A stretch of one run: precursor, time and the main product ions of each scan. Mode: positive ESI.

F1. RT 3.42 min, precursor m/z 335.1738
MZ                  Relative intensity
---------------------------------------
335.1716            999
333.0617            457
284.1398            55
277.0962            103
262.1228            66
251.0839            40
240.1140            98
233.0706            51
133.0854            86
89.0608             168

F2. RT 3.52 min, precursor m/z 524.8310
MZ                  Relative intensity
---------------------------------------
283.1750            354
243.1561            153
221.1440            136
210.1135            224
177.1120            565
133.0862            999
131.0703            137
107.0702            132
89.0622             519
87.0413             151

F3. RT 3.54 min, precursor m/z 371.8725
MZ                  Relative intensity
---------------------------------------
327.2038            90
283.1733            184
239.1512            68
221.1384            99
177.1129            406
133.0856            999
124.0817            111
102.0684            154
89.0603             546
87.0464             89

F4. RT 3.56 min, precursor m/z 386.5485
MZ                  Relative intensity
---------------------------------------
283.1754            242
277.0981            144
233.0678            111
221.1358            177
218.0982            142
189.0440            111
177.1133            660
174.0752            135
133.0867            999
89.0603             858

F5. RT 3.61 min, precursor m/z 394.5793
MZ                  Relative intensity
---------------------------------------
371.2250            106
283.1760            292
265.1641            136
239.1505            125
221.1394            152
177.1135            924
155.1012            140
133.0860            999
102.0683            132
89.0600             842

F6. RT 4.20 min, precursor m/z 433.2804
MZ                  Relative intensity
---------------------------------------
433.2774            999
413.8432            72
361.1830            69
342.1537            99
321.1419            81
283.2063            73
276.1493            83
147.0976            70
133.0853            293
89.0581             139

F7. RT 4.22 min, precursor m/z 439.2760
MZ                  Relative intensity
---------------------------------------
394.2421            173
337.2208            161
275.1511            200
177.1102            621
161.1223            153
155.0948            150
147.1028            882
133.0845            261
117.0919            434
103.0744            999

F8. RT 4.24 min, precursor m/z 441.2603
MZ                  Relative intensity
---------------------------------------
441.2576            999
295.2259            113
285.1182            131
277.0476            121
273.0159            125
270.1579            130
253.1668            188
162.1225            113
117.0903            143
103.0750            144

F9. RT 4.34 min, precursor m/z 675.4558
MZ                  Relative intensity
---------------------------------------
675.4557            134
219.1620            119
205.1430            131
191.1319            189
177.1148            163
161.1157            328
147.1022            611
133.0859            285
117.0902            212
103.0755            999

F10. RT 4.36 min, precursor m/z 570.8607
MZ                  Relative intensity
---------------------------------------
570.8591            633
568.3732            157
221.1440            159
191.1273            146
177.1107            222
148.1049            141
147.1034            444
133.0866            291
103.0751            999
89.0591             231

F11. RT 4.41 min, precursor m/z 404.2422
MZ                  Relative intensity
---------------------------------------
404.2380            999
401.7263            69
401.2380            87
199.1005            65
177.1063            138
173.0979            72
133.0852            102
117.0909            120
103.0761            87
89.0595             120

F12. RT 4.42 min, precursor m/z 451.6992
MZ                  Relative intensity
---------------------------------------
449.7693            126
449.2681            232
448.7715            181
441.1893            188
440.6895            453
440.1887            999
431.1899            136
409.0331            125
407.3265            123
186.9908            190

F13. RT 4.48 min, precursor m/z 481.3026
MZ                  Relative intensity
---------------------------------------
209.1413            89
199.0965            114
177.1137            523
162.1072            101
161.1175            199
147.1008            217
133.0856            631
117.0902            470
103.0755            999
89.0603             202

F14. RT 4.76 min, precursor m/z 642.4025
MZ                  Relative intensity
---------------------------------------
191.1307            144
177.1104            223
173.1095            149
161.1203            294
147.1043            379
133.0860            236
131.1084            277
129.0916            181
117.0908            999
103.0763            752

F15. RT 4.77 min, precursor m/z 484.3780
MZ                  Relative intensity
---------------------------------------
484.3761            796
259.1668            115
227.2234            137
226.2168            999
191.1244            33
177.1127            92
147.1007            82
133.0865            139
117.0928            49
103.0763            154

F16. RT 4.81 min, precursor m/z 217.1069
MZ                  Relative intensity
---------------------------------------
217.1063            999
209.1100            115
197.0872            109
192.9869            56
157.0815            95
116.9878            98
97.8884             17

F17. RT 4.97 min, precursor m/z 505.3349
MZ                  Relative intensity
---------------------------------------
505.3330            999
503.8215            144
503.3000            158
290.1742            109
224.1313            78
177.1124            141
147.1004            78
133.0855            82
131.1116            81
89.0593             84

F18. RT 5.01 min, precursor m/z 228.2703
MZ                  Relative intensity
---------------------------------------
228.2689            999

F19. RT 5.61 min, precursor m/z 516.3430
MZ                  Relative intensity
---------------------------------------
205.1452            177
191.1297            363
177.1124            551
161.1184            457
147.1005            521
133.0879            585
131.1079            254
117.0926            999
103.0756            826
89.0608             375

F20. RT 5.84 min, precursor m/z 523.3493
MZ                  Relative intensity
---------------------------------------
205.1448            416
191.1281            278
177.1126            309
175.1334            278
161.1177            540
147.1025            453
131.1047            403
117.0910            999
103.0751            859
89.0604             397

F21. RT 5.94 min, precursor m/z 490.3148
MZ                  Relative intensity
---------------------------------------
490.3113            999
488.3314            45
488.2921            44
487.8024            90
487.3091            56
373.2157            50
165.1086            39
133.0847            121
117.0909            97
103.0746            64

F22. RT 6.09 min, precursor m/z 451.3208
MZ                  Relative intensity
---------------------------------------
451.3169            999
295.2081            57
294.2069            145
269.1505            26
161.1176            19
158.1183            99
147.1079            15
114.0586            25
113.0429            12
112.0400            79

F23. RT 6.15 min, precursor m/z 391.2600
MZ                  Relative intensity
---------------------------------------
391.2568            999
376.4513            142
374.1768            63
371.1659            96
355.0298            92
332.8979            85
311.9940            82
254.2465            173
149.0269            84
147.0646            72

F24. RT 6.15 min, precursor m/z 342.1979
MZ                  Relative intensity
---------------------------------------
342.1995            999
329.2055            255
316.2174            253
298.2042            335
298.1660            250
297.2975            340
296.1977            230
282.2768            219
269.2069            326
221.1459            278

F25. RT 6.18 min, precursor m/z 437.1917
MZ                  Relative intensity
---------------------------------------
437.1895            999
421.1881            173
420.1803            269
419.1761            898
402.1686            96
401.1660            274
383.1676            121
375.2391            110
306.2757            106
263.9978            94

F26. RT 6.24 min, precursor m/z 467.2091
MZ                  Relative intensity
---------------------------------------
467.2053            999
356.0809            38
355.0825            113
311.0923            183
309.2821            47
242.9536            115
210.0832            32
198.9651            169
183.0872            31
89.0606             55

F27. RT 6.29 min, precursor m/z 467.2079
MZ                  Relative intensity
---------------------------------------
467.2069            999
464.2747            36
368.9053            25
357.0728            27
355.0729            95
311.0916            65
294.8268            32
242.9518            58
198.9642            128
135.0817            29

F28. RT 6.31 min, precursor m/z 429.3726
MZ                  Relative intensity
---------------------------------------
429.3682            595
427.3566            36
418.7278            31
319.2085            26
311.3143            207
310.3104            999
309.2966            50
308.2950            111
269.8665            25
229.1181            27

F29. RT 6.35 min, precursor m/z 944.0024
MZ                  Relative intensity
---------------------------------------
941.6360            530
940.9868            148
940.6303            999
940.2287            149
939.6159            447
915.5850            150
714.7471            129
467.2049            155
374.7037            143
309.2714            151

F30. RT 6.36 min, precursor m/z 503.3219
MZ                  Relative intensity
---------------------------------------
503.3236            999
500.8397            129
500.3214            168
359.6861            134
359.1807            353
351.6943            244
351.2032            231
177.1151            187
133.0890            192
89.0610             132

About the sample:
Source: Homo sapiens
Acquired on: maXis
Extract: ethanol-water 1:1
Material: facial skin swab
Clinical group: healthy
Method: C18 reverse phase, ESI positive, maXis
Dataset: Shiseido skin samples
Tags: skin, beauty products
